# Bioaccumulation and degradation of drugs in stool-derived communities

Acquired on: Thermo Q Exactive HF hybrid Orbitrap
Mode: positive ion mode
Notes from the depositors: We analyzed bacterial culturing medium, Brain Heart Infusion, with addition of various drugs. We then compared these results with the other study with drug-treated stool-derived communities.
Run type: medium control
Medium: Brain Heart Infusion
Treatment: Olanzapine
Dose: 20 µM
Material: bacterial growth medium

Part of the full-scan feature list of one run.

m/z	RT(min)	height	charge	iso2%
199.1886	0.52	1.1e6	-	-
110.5221	0.52	9.0e5	-	-
287.1601	0.52	7.7e5	-	-
226.1074	0.52	7.1e5	-	-
326.2074	0.52	6.4e5	-	-
373.9621	0.52	3.5e5	-	-
257.1860	0.53	4.0e6	1	-
356.2544	0.53	3.4e6	1	-
188.1281	0.53	2.4e6	-	-
144.1019	0.53	2.1e6	-	-
155.0815	0.53	1.9e6	-	-
236.1282	0.53	1.9e6	1	-
239.1390	0.53	1.4e6	-	-
275.1390	0.53	1.3e6	-	-
172.0968	0.53	1.2e6	-	-
98.0604	0.53	1.1e6	-	-
398.2285	0.53	1.1e6	-	-
291.1703	0.53	7.8e5	-	-
390.2385	0.53	7.2e5	-	-
211.1078	0.53	6.9e5	-	-
265.1547	0.53	5.6e5	-	-
475.2581	0.53	5.0e5	-	-
92.0373	0.53	4.4e5	-	-
141.1023	0.53	4.1e5	-	-
313.1758	0.53	4.0e5	-	-
285.1440	0.53	1.8e6	-	-
342.2386	0.53	1.2e6	-	-
279.1702	0.53	8.6e5	-	-
171.1128	0.53	8.5e5	-	-
212.1281	0.53	6.1e5	-	-
410.2281	0.53	5.0e5	-	-
251.1390	0.53	4.5e5	-	-
229.1546	0.53	4.0e5	-	-
335.1966	0.53	3.9e5	-	-
99.0140	0.53	3.3e5	-	-
289.1576	0.53	3.3e5	-	-
169.0972	0.54	3.4e6	-	-
97.0400	0.54	2.2e6	-	-
169.0608	0.54	2.0e6	-	-
152.0343	0.54	1.9e6	-	-
227.0113	0.54	1.7e6	-	-
230.1390	0.54	1.6e6	-	-
243.1703	0.54	1.2e6	-	-
452.1826	0.54	1.2e6	-	-
299.1601	0.54	8.2e5	-	-
343.2230	0.54	7.8e5	-	-
300.1344	0.54	7.4e5	-	-
324.1917	0.54	6.9e5	-	-
267.1339	0.54	6.2e5	-	-
223.1079	0.54	6.1e5	-	-
273.1446	0.54	5.8e5	-	-
185.0743	0.54	5.6e5	-	-
116.0821	0.54	5.5e5	-	-
120.0657	0.54	5.3e5	-	-
253.1264	0.54	4.4e5	-	-
307.1650	0.54	3.9e5	-	-
222.1125	0.54	3.8e5	-	-
269.1496	0.54	3.7e5	-	-
329.2072	0.54	3.5e5	-	-
301.2123	0.55	2.0e6	-	-
167.0816	0.55	1.8e6	-	-
241.0271	0.55	1.1e6	-	-
398.2652	0.55	8.2e5	-	-
225.1234	0.55	7.5e5	-	-
233.9883	0.55	7.3e5	-	-
321.1809	0.55	5.1e5	-	-
200.0918	0.55	4.9e5	-	-
224.1394	0.55	4.3e5	-	-
264.1233	0.55	4.0e5	-	-
280.1271	0.55	3.9e5	-	-
344.2277	0.55	3.8e5	-	-
311.1600	0.55	3.7e5	-	-
128.5139	0.55	4.3e6	-	-
117.0059	0.55	4.2e6	-	-
196.9566	0.55	3.5e6	-	-
217.9773	0.55	3.5e6	-	-
81.0254	0.55	3.1e6	-	-
319.1864	0.55	2.8e6	-	-
175.9827	0.55	2.4e6	-	-
112.0759	0.55	2.0e6	-	-
199.1443	0.55	1.1e6	-	-
182.0812	0.55	7.9e5	-	-
289.1757	0.55	7.0e5	-	-
406.1954	0.55	6.5e5	-	-
239.1488	0.55	5.9e5	-	-
379.1863	0.55	5.8e5	-	-
454.3105	0.55	4.6e5	-	-
312.1915	0.55	3.8e5	-	-
147.0074	0.56	3.2e6	-	-
158.0634	0.56	2.2e6	-	-
273.1808	0.56	1.7e6	-	-
194.1288	0.56	1.2e6	-	-
176.9507	0.56	1.2e6	-	-
232.0639	0.56	1.1e6	-	-
206.1289	0.56	8.7e5	-	-
198.1125	0.56	8.4e5	-	-
135.4995	0.57	4.5e6	-	-
287.1965	0.57	4.2e6	-	-
324.8763	0.57	2.2e6	-	-
178.0896	0.57	4.3e6	-	-
365.9028	0.57	2.8e6	-	-
156.9982	0.58	3.3e6	-	-
143.9902	0.58	2.6e6	-	-
278.0146	0.58	1.5e6	-	-
135.0554	0.58	9.4e5	-	-
62.0190	0.58	4.1e6	-	-
165.5011	0.58	3.2e6	-	-
255.9630	0.58	2.8e6	-	-
221.9731	0.58	2.5e6	-	-
212.0917	0.58	1.7e6	-	-
402.8903	0.59	3.9e6	-	-
62.9905	0.59	3.0e6	-	-
260.9559	0.59	2.2e6	-	-
223.9683	0.59	1.7e6	-	-
274.1836	0.59	1.5e6	-	-
101.0034	0.60	4.7e6	-	-
373.0072	0.60	2.8e6	-	-
161.0268	0.60	2.3e6	-	-
83.0166	0.60	2.1e6	-	-
145.4888	0.60	1.5e6	-	-
63.0070	0.61	3.1e6	-	-
134.9563	0.61	1.5e6	-	-
124.0758	0.62	4.2e6	-	-
65.9940	0.62	2.4e6	-	-
115.0504	0.63	2.8e6	-	-
453.3073	0.64	1.5e6	-	-
162.0775	0.65	3.6e6	-	-
146.0601	0.65	2.9e6	-	-
273.1808	0.65	1.9e6	-	-
160.0969	0.65	2.6e6	-	-
186.0761	0.65	1.6e6	-	-
305.1707	0.66	3.8e6	-	-
262.1268	0.66	3.7e6	-	-
204.1231	0.66	2.3e6	-	-
259.1653	0.66	1.6e6	-	-
168.1020	0.67	1.6e6	-	-
339.1375	0.67	2.7e6	-	-
221.9679	0.67	1.4e6	-	-
138.0914	0.68	3.7e6	-	-
217.9772	0.68	2.4e6	-	-
275.1602	0.68	1.0e6	-	-
176.9507	0.68	7.8e5	-	-
149.0710	0.69	3.7e6	-	-
188.0917	0.69	1.4e6	-	-
421.2443	0.69	1.2e6	-	-
301.1183	0.69	1.0e6	-	-
202.1226	0.69	8.5e5	-	-
154.0863	0.69	3.4e6	1	-
117.0059	0.69	2.3e6	-	-
204.0866	0.69	9.8e5	-	-
233.0956	0.69	8.8e5	-	-
236.9627	0.70	4.5e6	-	-
128.5138	0.70	2.4e6	-	-
108.0446	0.70	1.7e6	-	-
220.9762	0.70	1.4e6	-	-
370.2337	0.70	1.0e6	-	-
292.0297	0.70	6.7e5	-	-
547.2786	0.70	5.0e5	-	-
173.1285	0.71	4.2e6	-	-
207.1856	0.71	2.1e6	-	-
229.1547	0.71	1.7e6	-	-
180.9418	0.71	5.2e5	-	-
163.0866	0.71	5.1e5	-	-
194.0814	0.71	4.3e5	-	-
227.1390	0.71	4.7e6	-	-
284.1968	0.71	7.3e5	-	-
296.0692	0.71	7.0e5	-	-
358.2337	0.71	5.5e5	-	-
282.1445	0.71	5.2e5	-	-
122.0966	0.72	3.7e6	-	-
128.0707	0.72	2.4e6	-	-
199.9753	0.72	1.3e6	-	-
236.0950	0.72	1.0e6	-	-
368.9025	0.72	6.7e5	-	-
191.1390	0.72	6.3e5	-	-
241.0269	0.72	4.9e5	-	-
222.9719	0.72	4.8e5	-	-
150.0584	0.72	4.8e5	-	-
278.0143	0.72	4.5e5	-	-
168.0631	0.72	2.3e6	-	-
201.1234	0.72	1.5e6	-	-
208.0968	0.72	1.4e6	-	-
263.9987	0.72	1.3e6	-	-
108.0008	0.72	5.8e5	-	-
241.1699	0.73	1.5e6	1	-
213.1023	0.73	1.1e6	-	-
342.0746	0.73	9.8e5	-	-
309.1558	0.73	9.3e5	-	-
331.9150	0.73	8.4e5	-	-
301.0481	0.73	7.3e5	-	-
177.1023	0.73	7.0e5	-	-
218.9757	0.73	6.7e5	-	-
301.1758	0.73	6.0e5	-	-
224.1393	0.73	4.9e5	-	-
414.1320	0.73	3.5e5	-	-
185.9889	0.73	3.2e5	-	-
110.5220	0.74	4.8e5	-	-
512.2578	0.74	4.1e5	-	-
176.1183	0.74	3.7e5	-	-
309.1449	0.74	3.3e5	-	-
